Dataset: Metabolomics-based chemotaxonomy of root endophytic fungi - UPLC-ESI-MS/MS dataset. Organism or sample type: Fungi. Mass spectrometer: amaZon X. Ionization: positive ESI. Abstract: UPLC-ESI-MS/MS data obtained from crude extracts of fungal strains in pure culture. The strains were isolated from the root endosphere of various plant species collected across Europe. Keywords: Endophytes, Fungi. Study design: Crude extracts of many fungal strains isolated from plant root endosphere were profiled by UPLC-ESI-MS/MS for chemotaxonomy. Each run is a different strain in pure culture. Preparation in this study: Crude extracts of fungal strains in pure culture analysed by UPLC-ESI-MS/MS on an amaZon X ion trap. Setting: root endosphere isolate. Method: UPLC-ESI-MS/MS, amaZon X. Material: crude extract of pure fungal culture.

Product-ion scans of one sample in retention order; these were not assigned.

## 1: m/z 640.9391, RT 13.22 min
strong (>30%): 283.0743
medium (5-30%): 213.0844 284.0406 298.8660 311.0810 358.2405 386.1777 453.0033 468.0849 537.3660 557.0586 557.2426 581.2411 596.3680 622.3971 623.6778 639.3343
weak (<5%): 285.2716 353.3019 370.9272 568.2092 604.5529

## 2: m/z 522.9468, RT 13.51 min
strong (>30%): 270.1983 296.2404 298.2337 477.2096
medium (5-30%): 271.1462 282.1455 299.2092 441.2104
weak (<5%): 158.8537 300.2052

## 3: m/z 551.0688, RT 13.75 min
strong (>30%): 298.2379
medium (5-30%): 284.9332 285.1830 296.2405 297.7750 299.2152 353.2122 406.1478 507.0415 532.2716 535.1196 535.2933
weak (<5%): 250.8640 282.9904 295.0202 402.3642 463.2098 465.0222 479.1783 510.0831

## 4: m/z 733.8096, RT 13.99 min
strong (>30%): 339.9420 715.3709
medium (5-30%): 250.8968 256.9593 272.8342 312.9282 340.9171 341.9377 351.0210 373.3653 375.0147 375.2832 376.2498 418.8676 459.0218 476.1470 518.3973 602.5351 605.2430 631.1601 683.2092 717.3972

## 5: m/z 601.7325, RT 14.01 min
strong (>30%): 215.2101 264.0220 512.2724 582.3937
medium (5-30%): 267.1141 336.0173 359.3339 377.1769 446.0216 528.2551 557.4363 583.4547
weak (<5%): 282.0734

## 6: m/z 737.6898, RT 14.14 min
strong (>30%): 340.8825
medium (5-30%): 312.9150 325.9132 326.8099 341.9336 377.2096 483.1469 654.2568
weak (<5%): 228.8775 241.2092 256.8148 262.8656 286.8656 310.2099 328.0857 343.9282 424.1493 533.9592 582.2092 693.5248 700.7089 719.3340

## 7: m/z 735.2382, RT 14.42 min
strong (>30%): 502.1509 520.1713 654.2211 733.5757
medium (5-30%): 313.0219 325.7449 339.8965 365.8973 375.0737 385.0408 386.2755 503.1904 518.8768 519.2259 521.2745 648.3345 653.2811 653.6363 654.3991 655.2438 715.4320 716.4503

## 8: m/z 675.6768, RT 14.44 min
strong (>30%): 195.8970 417.0844 419.0607 459.1547 517.2124 538.1467 573.2407 630.4283
medium (5-30%): 279.0220 363.8979 367.0524 384.8032 385.1826 395.2717 431.1460 446.9904 541.2329 592.1475 593.9909 626.6783 657.1466 658.4286

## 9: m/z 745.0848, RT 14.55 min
strong (>30%): 663.3882 664.3377
medium (5-30%): 607.2535 665.3553
weak (<5%): 608.2732 743.4879

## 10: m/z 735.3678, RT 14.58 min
strong (>30%): 339.9162 519.8688 607.2720 654.2981 697.4984 733.5185
medium (5-30%): 270.2419 272.9280 325.8893 341.0490 375.0596 383.0845 406.8978 436.1534 458.1780 479.2720 503.2146 653.4761 655.2717 655.5081 716.3966 717.4930

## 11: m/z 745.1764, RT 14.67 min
strong (>30%): 663.3601 664.3483
medium (5-30%): 607.2650 665.3099 665.5845
weak (<5%): 607.3906 608.1948 608.3676 609.2723 610.1481 666.3246 675.6522

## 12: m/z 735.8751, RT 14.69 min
strong (>30%): 654.3706 655.3842
medium (5-30%): 201.8343 329.0842 341.9594 342.8971 533.2405 535.1466 653.1694 653.5100 663.4101 690.3032 731.5855 732.5530 733.4911
weak (<5%): 273.8343 378.1158 501.1153 665.5222 667.3974 718.5528 733.7084

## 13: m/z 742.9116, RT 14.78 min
strong (>30%): 663.3699 664.3552
medium (5-30%): 607.3281 608.2969 665.3735
weak (<5%): 551.2980 664.7408

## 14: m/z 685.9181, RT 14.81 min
strong (>30%): 428.1818 666.5902
medium (5-30%): 282.2094 300.0878 318.1044 362.0841 376.0215 396.9961 426.0847 429.1465 430.2406 430.9914 433.0850 561.5225 611.5214 640.2082 649.3634 667.5405 668.5530
weak (<5%): 281.1450 529.1796 585.2400

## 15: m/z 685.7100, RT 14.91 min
strong (>30%): 300.1780 387.1477 392.2717 420.1785 429.1778 510.1176 598.1787 648.7402 666.4158 667.6152
medium (5-30%): 193.0851 264.9591 352.0219 425.4285 428.3914 477.0855 537.1851 582.4927 605.1302 619.4906 649.4288 666.6703

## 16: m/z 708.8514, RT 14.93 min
strong (>30%): 663.3356 664.3806
medium (5-30%): 607.2488 608.2939
weak (<5%): 551.2283 607.3391 625.2719 639.4711 662.7973 665.5056 707.3217

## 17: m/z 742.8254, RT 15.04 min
strong (>30%): 663.3517 664.4242
medium (5-30%): 607.2274 608.3141 663.7805
weak (<5%): 425.2095 541.2510 569.2410 573.3032 607.4076 607.7771 615.9902 664.0441 665.5289 709.1797

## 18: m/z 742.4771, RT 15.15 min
strong (>30%): 663.3650
medium (5-30%): 481.2102 607.2686 664.3644
weak (<5%): 287.0845 314.9285 402.0222 474.9909 489.0857 545.2407 551.3341 598.3027 608.3033 610.3341 629.6467 647.3971 662.6480 665.4910 694.9777 697.1507 711.3657

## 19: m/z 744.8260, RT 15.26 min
strong (>30%): 664.3405 665.3715
medium (5-30%): 418.0255 608.2664 643.5847 663.3400 664.0435
weak (<5%): 243.0536 312.9909 364.8341 480.9908 551.2723 577.2714 607.2721 627.4591 633.4897 645.0991 664.9210 669.3352 726.4897 727.1460

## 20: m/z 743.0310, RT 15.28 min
strong (>30%): 663.3493 664.3277
medium (5-30%): 607.3575 608.1431 665.3524
weak (<5%): 317.1514 553.1156 608.3805 609.2727 659.4593 697.4282 709.1160 741.4857

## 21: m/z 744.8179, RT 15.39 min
strong (>30%): 664.3713
medium (5-30%): 270.9905 563.1558 608.2169 657.4596 661.2418 663.4115 665.2413 689.2101 698.6158
weak (<5%): 417.0945 463.1592 543.2092 608.3531 643.3037 727.4916 728.3964

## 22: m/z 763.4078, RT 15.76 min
strong (>30%): 681.4019 682.3787
medium (5-30%): 680.9855 683.3964
weak (<5%): 560.7056 561.1942 562.1725 664.2408 680.5722

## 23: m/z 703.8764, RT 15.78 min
strong (>30%): 418.9925 569.3103
medium (5-30%): 231.9588 262.8362 263.8344 284.9283 351.0862 419.9915 503.1347 505.1151 561.5534 570.2666 577.2131 578.2086 584.3666 613.3701 621.2725 623.4347 645.4280 670.4295 685.3670
weak (<5%): 255.0838

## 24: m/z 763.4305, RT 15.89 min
strong (>30%): 482.1336 681.8029 682.4818
medium (5-30%): 498.2755 500.1999 501.2704 501.5253 509.1165 526.9597 530.3645 536.2116 546.8642 562.2089 621.3652 647.6474 676.3657 683.2128 683.4266 685.4598 695.0214 720.5527 743.5848

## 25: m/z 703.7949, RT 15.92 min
strong (>30%): 335.2404 352.1468 376.8344 396.9593 458.1466 503.1787 530.3341 537.3345 544.2092 553.0530 563.5493 569.2411 569.3658 577.1466 579.1779 601.1465 620.3661 621.2656 623.3425 654.2741 672.5255 673.3668

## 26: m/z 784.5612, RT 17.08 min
strong (>30%): 391.0845 439.2773 466.1470 502.1791 522.1465 523.3342 598.5225 625.5213 627.5535 660.4280 701.5220 737.1473 742.3662
medium (5-30%): 503.9759 516.2720 601.5223 605.3287 654.3916 703.2714 738.3343 741.9434 769.2048

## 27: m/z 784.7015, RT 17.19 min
strong (>30%): 502.3030 504.2402 519.1157 527.1157 528.0222 529.3341 583.1211 641.0220 642.2403 658.2712 679.3347 739.4911 759.6921 766.7098 768.5844
medium (5-30%): 375.2089 520.2088 595.7668 722.4589 738.3979 741.4579 750.0200

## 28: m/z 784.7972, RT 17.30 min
strong (>30%): 342.9594 372.9909 472.9309 483.9282 502.1987 504.0842 505.1465 520.1648 522.1772 627.5226 645.4605 737.7416 738.1517
medium (5-30%): 376.0216 521.0791 564.3638 638.0215 701.5210 720.4583 738.3647 746.8809
weak (<5%): 767.6250

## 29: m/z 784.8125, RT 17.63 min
strong (>30%): 276.1468 512.0914 737.9612
medium (5-30%): 316.0109 599.4791 613.2364 726.2874
weak (<5%): 739.4375
